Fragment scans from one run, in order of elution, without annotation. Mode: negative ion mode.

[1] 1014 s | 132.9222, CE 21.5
intense:
115.919
moderate:
100.932,116.919,132.922
faint:
116.927

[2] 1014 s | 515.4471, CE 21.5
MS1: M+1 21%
intense:
515.448
moderate:
471.458
faint:
121.160,304.177

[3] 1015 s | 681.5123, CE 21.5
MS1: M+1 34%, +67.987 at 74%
intense:
83.049,142.928,198.975,247.913,279.233

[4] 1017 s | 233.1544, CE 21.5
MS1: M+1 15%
intense:
233.154
faint:
74.072,83.049,94.858,183.138,188.942,201.942

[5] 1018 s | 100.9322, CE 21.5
intense:
99.924,100.925,100.932
moderate:
100.944
faint:
100.968,101.023

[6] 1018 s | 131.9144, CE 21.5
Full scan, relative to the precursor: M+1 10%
intense:
115.919
moderate:
97.268,99.924,100.932
faint:
64.115,78.134,94.571

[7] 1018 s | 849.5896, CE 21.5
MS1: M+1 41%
intense:
71.154,71.159,98.419,229.089,434.491,545.742
moderate:
63.169

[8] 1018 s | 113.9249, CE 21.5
intense:
68.994,69.998,113.925
moderate:
59.049,97.930
faint:
85.904

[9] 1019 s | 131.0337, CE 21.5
intense:
87.044,99.924,113.925,131.034
moderate:
64.910,85.064,98.937

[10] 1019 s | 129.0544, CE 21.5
intense:
85.028,99.924,129.054

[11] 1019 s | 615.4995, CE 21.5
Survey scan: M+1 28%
intense:
615.499
faint:
195.013,490.484,599.686

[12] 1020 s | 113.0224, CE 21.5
intense:
68.994

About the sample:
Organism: Solanum lycopersicum
Acquired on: Thermo Q Exactive Plus Orbitrap
Study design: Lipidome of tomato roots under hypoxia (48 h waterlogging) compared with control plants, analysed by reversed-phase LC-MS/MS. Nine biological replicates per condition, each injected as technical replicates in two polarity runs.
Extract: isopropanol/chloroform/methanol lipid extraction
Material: roots
Method: C30 reversed phase, negative mode
Strain: Moneymaker
Treatment: hypoxia (48 h waterlogging)
Project: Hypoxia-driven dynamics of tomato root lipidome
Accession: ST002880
